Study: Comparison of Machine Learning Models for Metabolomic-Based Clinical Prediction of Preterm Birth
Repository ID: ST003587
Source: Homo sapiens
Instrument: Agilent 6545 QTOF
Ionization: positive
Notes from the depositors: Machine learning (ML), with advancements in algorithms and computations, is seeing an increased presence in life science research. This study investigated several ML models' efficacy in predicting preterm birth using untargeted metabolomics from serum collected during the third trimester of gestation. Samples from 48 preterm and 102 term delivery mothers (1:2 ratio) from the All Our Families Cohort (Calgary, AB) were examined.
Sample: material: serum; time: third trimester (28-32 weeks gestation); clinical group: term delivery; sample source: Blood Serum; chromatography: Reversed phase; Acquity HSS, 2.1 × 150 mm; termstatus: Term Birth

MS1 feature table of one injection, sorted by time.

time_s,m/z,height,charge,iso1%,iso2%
555,410.255,4.1e3,2,39,-
555,251.161,8.2e2,-,-,-
555,306.263,3.3e3,1,14,-
555,311.218,1.9e3,1,20,-
555,797.521,1.3e3,1,40,-
556,511.286,3.5e3,1,23,-
556,593.366,1.0e3,2,58,-
556,571.354,1.3e3,2,61,-
557,388.242,3.0e3,2,48,-
557,227.200,2.7e3,1,15,-
557,434.273,9.5e2,-,-,-
557,748.539,8.7e2,-,-,-
557,385.764,9.5e2,2,46,-
557,208.167,8.4e2,-,-,-
557,381.259,1.6e3,-,-,-
557,314.340,1.0e3,-,-,-
558,753.495,2.7e3,1,31,-
558,310.200,1.3e3,-,-,-
558,330.225,1.4e3,-,-,-
558,305.207,1.1e3,-,-,-
558,317.171,9.1e2,-,-,-
558,111.116,8.8e2,-,-,-
558,568.876,8.2e2,-,-,-
558,295.189,2.3e3,1,19,-
558,279.098,1.5e3,-,-,-
558,351.155,1.0e3,-,-,-
558,480.211,9.5e2,1,34,-
558,239.161,9.1e2,-,-,-
559,199.169,1.1e3,-,-,-
559,313.199,1.0e3,-,-,-
559,432.299,1.1e3,-,-,-
559,148.580,8.4e2,-,-,-
560,275.624,8.1e2,-,-,-
560,423.233,2.0e3,1,22,-
560,347.181,8.5e2,-,-,-
561,431.296,4.8e3,-,-,-
561,549.843,1.1e3,2,40,-
561,387.270,1.0e3,-,-,-
561,366.228,1.0e3,-,-,-
562,704.513,1.4e3,1,38,-
562,546.863,1.2e3,2,58,-
562,709.469,5.1e3,1,31,8
562,326.196,2.9e3,-,-,-
563,549.341,2.1e3,-,-,-
563,365.171,1.1e3,-,-,-
563,354.228,8.5e2,-,-,-
563,511.286,3.9e3,1,21,-
564,415.210,1.9e3,-,-,-
564,353.228,3.0e3,-,-,-
564,524.850,1.7e3,-,-,-
564,124.087,1.1e3,-,-,-
564,329.207,3.9e3,1,20,-
564,527.328,2.5e3,2,57,-
565,91.007,1.3e3,-,-,-
565,439.263,1.6e3,1,23,-
566,349.197,3.7e3,1,22,-
566,186.185,1.8e3,-,-,-
566,304.159,8.9e2,-,-,-
566,309.204,1.1e3,-,-,-
566,525.352,1.0e3,2,43,-
567,660.487,1.8e3,-,-,-
567,291.156,1.5e3,-,-,-
568,505.314,3.7e3,2,44,-
568,485.144,1.8e3,1,20,-
568,367.207,2.5e3,1,18,-
568,478.291,2.1e3,1,21,-
568,502.837,2.3e3,2,56,-
568,281.172,9.4e2,-,-,-
569,513.244,1.7e3,1,27,-
569,445.198,9.6e2,-,-,-
569,325.175,8.3e2,-,-,-
569,607.383,7.8e2,2,61,-
570,69.994,4.6e3,-,-,-
570,337.103,2.6e3,1,18,-
570,333.166,9.1e2,-,-,-
570,70.991,1.9e3,-,-,-
571,480.824,2.5e3,1,20,-
571,502.291,1.2e3,1,35,-
572,359.218,4.2e3,1,18,-
572,317.171,2.6e3,1,18,-
572,368.114,1.4e3,-,-,-
572,346.132,1.1e3,1,25,83
572,208.133,9.1e2,-,-,-
572,370.111,8.6e2,-,-,-
572,239.127,8.0e2,-,-,-
572,288.633,1.6e3,2,53,-
572,604.290,1.2e3,-,-,-
572,319.224,1.1e3,-,-,-
572,287.632,1.1e3,-,-,-
572,627.297,9.9e2,-,-,-
572,539.313,8.6e2,2,56,-
572,279.156,4.4e3,-,-,-
572,610.307,1.6e3,1,22,-
572,481.326,1.4e3,-,-,-
573,504.304,5.0e3,-,-,-
573,483.303,4.2e3,2,46,-
573,616.461,2.1e3,-,-,-
573,260.639,1.6e3,2,28,-
573,283.187,9.0e2,-,-,-
573,287.129,8.6e2,-,-,-
573,644.401,8.0e2,-,-,-
574,590.320,1.2e3,1,36,-
574,140.068,3.8e3,1,8,-
574,568.336,2.3e3,1,33,-
574,200.200,1.2e3,-,-,-
574,389.264,1.0e3,1,32,-
574,209.153,8.8e2,-,-,-
574,622.419,2.1e3,-,-,-
574,357.277,2.1e3,1,24,-
575,291.646,3.6e3,2,32,-
575,619.910,8.0e2,2,71,-
576,461.289,4.9e3,2,46,-
576,458.811,2.9e3,2,49,-
576,622.388,1.2e3,2,63,-
576,373.197,9.1e2,-,-,-
577,598.398,8.2e2,-,-,-
577,168.578,1.6e3,-,-,-
577,347.181,1.1e3,-,-,-
577,257.174,8.7e2,-,-,-
578,245.152,8.3e2,-,-,-
578,481.276,5.9e3,1,20,-
578,600.375,1.6e3,2,60,-
578,197.096,8.9e2,-,-,-
578,450.297,8.3e2,-,-,-
578,252.126,7.9e2,-,-,-
578,500.273,5.3e3,1,21,-
578,547.284,3.4e3,-,-,-
578,485.309,2.6e3,1,28,-
578,313.096,1.7e3,1,18,-
578,367.208,1.5e3,1,24,-
578,295.189,1.5e3,1,22,-
578,335.218,1.5e3,-,-,-
578,311.125,1.2e3,-,-,-
578,282.622,8.9e2,2,44,-
578,513.243,8.0e2,-,-,-
579,258.623,2.8e3,2,40,-
579,475.226,1.7e3,-,-,-
579,548.279,1.6e3,1,32,-
579,271.136,1.3e3,-,-,-
579,439.234,1.1e3,-,-,-
579,363.176,5.4e3,1,15,-
579,439.276,5.0e3,2,48,-
579,448.289,3.7e3,1,22,-
579,317.171,1.8e3,-,-,-
579,431.262,9.0e2,-,-,-
579,285.101,8.4e2,-,-,-
579,265.624,9.6e2,-,-,-
580,436.798,2.4e3,2,51,-
580,578.362,1.8e3,2,64,-
580,503.321,1.5e3,-,-,-
580,524.273,3.1e3,-,-,-
580,293.150,2.2e3,1,15,-
580,270.623,1.8e3,-,-,-
580,597.897,1.0e3,-,-,-
580,428.284,8.7e2,-,-,-
580,334.197,3.5e3,-,-,-
580,572.435,2.2e3,-,-,-
580,575.884,1.3e3,-,-,-
581,627.297,2.7e3,-,-,-
581,303.646,1.7e3,2,34,-
581,972.575,1.2e3,-,-,-
581,855.562,1.6e3,1,42,-
581,835.979,9.6e2,2,94,-
582,287.632,4.0e3,2,24,-
582,287.129,2.4e3,-,-,-
582,289.631,2.4e3,2,32,-
582,558.292,2.0e3,-,-,-
582,550.301,1.7e3,2,55,-
582,483.246,1.1e3,1,26,-
582,798.977,4.2e3,2,90,-
582,548.298,3.0e3,2,56,-
582,547.296,2.2e3,2,41,-
582,294.206,2.1e3,-,-,-
582,546.795,1.9e3,1,48,89
582,271.658,1.2e3,2,45,-
582,619.255,1.0e3,1,38,-
582,832.969,9.0e2,2,77,-
582,807.965,8.5e2,2,93,-
583,604.290,2.8e3,1,27,-
583,559.295,1.6e3,-,-,-
583,281.642,8.1e2,-,-,-
583,289.134,2.0e3,-,-,-
583,200.200,1.5e3,-,-,-
583,813.986,3.5e3,2,96,-
583,564.305,9.3e2,-,-,-
583,806.580,8.0e2,-,-,-
584,811.537,2.6e3,-,-,-
584,810.977,1.9e3,2,88,-
584,560.296,1.7e3,2,47,-
584,825.985,1.6e3,2,85,-
584,299.632,1.3e3,2,27,-
584,558.793,9.3e2,1,57,84
584,562.301,9.0e2,2,49,-
584,563.311,1.8e3,2,55,-
584,563.373,1.4e3,1,26,-
584,255.192,2.9e3,-,-,-
584,300.632,2.0e3,2,31,-
585,519.348,2.1e3,-,-,-
585,634.307,1.9e3,1,28,-
585,812.539,1.0e3,-,-,-
585,576.386,8.3e2,-,-,-
585,972.576,2.5e3,1,52,15
585,996.575,1.1e3,1,42,-
585,628.294,9.1e2,1,34,-
586,475.322,3.4e3,1,28,-
586,470.367,1.6e3,-,-,-
586,448.289,1.5e3,1,30,-
586,514.393,1.1e3,-,-,-
586,338.289,9.3e2,-,-,-
586,314.340,1.4e3,-,-,-
586,426.340,1.1e3,1,29,-
587,382.315,1.1e3,-,-,-
587,219.195,5.0e3,1,14,-
587,414.785,2.0e3,2,43,-
587,556.851,1.6e3,-,-,-
587,140.068,3.5e3,-,-,-
587,236.221,2.2e3,1,16,-
587,341.207,8.0e2,-,-,-
588,417.263,4.7e3,2,44,-
588,556.349,2.9e3,1,26,-
588,553.871,2.0e3,2,60,-
588,528.408,1.6e3,1,31,-
589,273.109,4.0e3,1,11,-
589,454.291,2.1e3,1,27,-
589,363.176,1.2e3,-,-,-
590,347.160,8.2e2,-,-,-
590,125.986,2.5e3,-,-,-
590,437.192,2.1e3,1,22,-
590,202.590,1.4e3,2,28,-
590,762.555,1.3e3,-,-,-
590,768.513,1.2e3,-,-,-
590,279.194,4.9e3,1,19,-
590,141.958,1.0e3,-,-,-
591,532.360,1.7e3,-,-,-
591,392.772,1.1e3,-,-,-
591,395.249,4.0e3,2,37,-
591,391.163,2.5e3,1,20,-
591,534.336,4.1e3,2,56,-
591,767.511,4.0e3,-,-,-
591,311.196,1.5e3,1,20,-
591,453.280,1.1e3,-,-,-
592,379.207,1.5e3,-,-,-
592,315.230,9.2e2,-,-,-
592,531.858,2.7e3,-,-,-
592,508.337,9.8e2,-,-,-
593,603.296,8.8e2,-,-,-
593,240.098,8.2e2,-,-,-
593,586.307,1.2e3,1,25,-
593,270.315,8.5e2,-,-,-
593,297.146,1.4e3,2,38,-
593,515.312,1.1e3,2,54,-
593,580.290,1.0e3,1,34,-
594,381.223,2.5e3,1,20,-
594,271.187,1.1e3,-,-,-
595,434.225,3.0e3,1,26,-
595,512.825,2.4e3,-,-,-
595,510.347,1.9e3,-,-,-
595,101.950,9.5e2,-,-,-
596,512.323,5.0e3,-,-,-
596,651.409,1.1e3,2,78,-
597,373.237,1.4e3,-,-,-
597,443.182,1.4e3,-,-,-
597,367.244,1.2e3,-,-,-
597,280.189,1.1e3,-,-,-
597,509.845,3.2e3,1,20,-
597,315.194,1.5e3,1,22,-
597,568.335,1.3e3,1,41,-
597,546.354,3.8e3,1,30,8
597,718.529,1.8e3,1,32,-
597,292.654,1.0e3,-,-,-
598,513.326,8.7e2,-,-,-
598,489.338,4.8e3,1,32,-
598,299.160,2.7e3,1,16,-
598,84.959,1.6e3,-,-,-
598,484.382,1.1e3,-,-,-
598,312.153,7.9e2,-,-,-
598,310.156,2.5e3,-,-,-
598,185.588,2.0e3,2,25,-
598,249.182,1.3e3,-,-,-
598,194.593,1.2e3,-,-,-
598,332.221,8.1e2,-,-,-
599,570.354,1.9e3,1,38,-
599,294.205,1.4e3,-,-,-
599,215.107,9.3e2,-,-,-
599,648.931,9.2e2,-,-,-
599,317.207,7.9e2,-,-,-
599,370.257,2.6e3,1,22,-
599,161.096,1.5e3,-,-,-
599,269.137,1.5e3,1,19,-
599,206.101,9.7e2,-,-,-
599,393.157,9.6e2,-,-,-
599,491.312,9.0e2,-,-,-
599,209.117,2.0e3,-,-,-
599,237.112,1.2e3,-,-,-
600,363.155,1.0e3,-,-,-
600,627.420,7.8e2,2,49,-
600,157.083,1.1e3,-,-,-
601,487.832,3.9e3,2,53,-
601,479.319,8.6e2,-,-,-
601,437.211,1.3e3,-,-,-
601,176.095,1.2e3,-,-,-
601,269.208,1.1e3,-,-,-
601,196.609,8.6e2,-,-,-
602,476.273,4.6e3,1,21,-
602,277.215,2.0e3,1,22,-
602,295.226,1.7e3,1,19,-
602,357.200,1.4e3,1,22,-
602,331.187,3.9e3,1,17,-
602,490.811,3.0e3,-,-,-
602,246.623,2.4e3,2,23,-
602,534.359,1.7e3,1,25,-
602,351.182,1.2e3,1,30,-
602,313.235,1.0e3,-,-,-
602,495.291,2.7e3,1,25,-
602,604.905,1.6e3,2,57,-
602,517.335,1.3e3,-,-,-
602,626.918,1.1e3,-,-,-
602,541.323,8.4e2,-,-,-
603,629.396,1.7e3,2,63,-
603,257.150,9.5e2,-,-,-
603,278.144,8.8e2,-,-,-
603,607.383,2.0e3,2,67,-
603,329.208,2.3e3,1,19,-
603,327.192,1.7e3,1,20,-
603,319.223,7.8e2,-,-,-
604,468.297,5.3e3,2,43,-
604,140.068,3.7e3,-,-,-
604,465.819,3.1e3,2,54,-
604,462.304,1.3e3,1,28,-
604,830.550,3.0e3,1,44,-
604,603.297,2.3e3,1,26,-
604,674.502,1.8e3,1,35,-
605,963.594,1.3e3,-,-,-
605,618.245,9.0e2,-,-,-
605,534.293,2.1e3,1,39,-
605,595.255,1.1e3,-,-,-
605,800.481,9.4e2,-,-,-
605,269.643,1.1e3,-,-,-
605,356.526,8.7e2,3,43,-
606,280.170,8.5e2,2,44,-
606,762.978,4.9e3,2,67,-
606,297.146,4.7e3,2,37,-
606,524.298,4.2e3,2,52,-
606,580.290,3.1e3,1,24,-
606,298.144,2.0e3,2,35,-
606,276.633,1.9e3,2,34,-
606,526.301,1.9e3,2,64,-
606,522.795,1.8e3,1,52,-
606,799.979,1.4e3,1,33,-
606,913.604,1.2e3,1,49,-
606,459.246,1.2e3,1,26,-
606,771.964,1.1e3,2,84,-
606,796.970,1.0e3,2,81,-
606,591.260,8.7e2,-,-,-
606,523.297,2.1e3,2,44,-
606,295.642,1.7e3,-,-,-
606,275.633,9.9e2,-,-,-
607,296.145,1.9e3,2,34,-
608,962.592,2.8e3,-,-,-
608,790.993,2.0e3,2,80,-
608,540.821,1.3e3,-,-,-
608,549.305,7.9e2,2,50,-
608,292.654,3.9e3,2,26,-
608,301.640,9.5e2,-,-,-
609,445.312,1.1e3,-,-,-
610,582.892,1.9e3,-,-,-
610,98.984,1.6e3,-,-,-
610,654.295,7.9e2,-,-,-
610,267.171,3.9e3,-,-,-
610,298.176,3.2e3,1,19,-
610,309.181,3.3e3,1,17,-
611,585.370,2.5e3,2,64,-
611,583.393,1.3e3,2,38,-
611,347.181,1.1e3,-,-,-
611,869.578,1.3e3,1,45,-
612,140.068,3.9e3,-,-,-
612,605.327,9.3e2,-,-,-
612,435.293,7.9e2,2,56,-
613,630.476,1.6e3,-,-,-
613,443.806,3.5e3,2,46,-
613,280.654,3.1e3,2,39,-
614,560.879,2.6e3,2,58,-
614,349.161,8.6e2,-,-,-
614,343.223,4.4e3,1,17,-
615,319.223,2.1e3,-,-,-
615,101.950,9.7e2,-,-,-
615,125.986,2.4e3,-,-,-
615,563.858,2.1e3,2,45,-
616,68.993,1.2e3,-,-,-
616,563.357,3.8e3,-,-,-
617,287.197,3.6e3,1,18,-
618,243.134,2.3e3,1,17,-
618,84.960,1.4e3,-,-,-
618,422.294,1.3e3,-,-,-
618,204.138,2.1e3,1,17,-
619,293.207,1.6e3,1,22,-
619,253.142,1.0e3,-,-,-
619,372.273,3.2e3,1,19,-
619,281.210,2.0e3,1,16,-
619,203.599,2.0e3,2,31,-
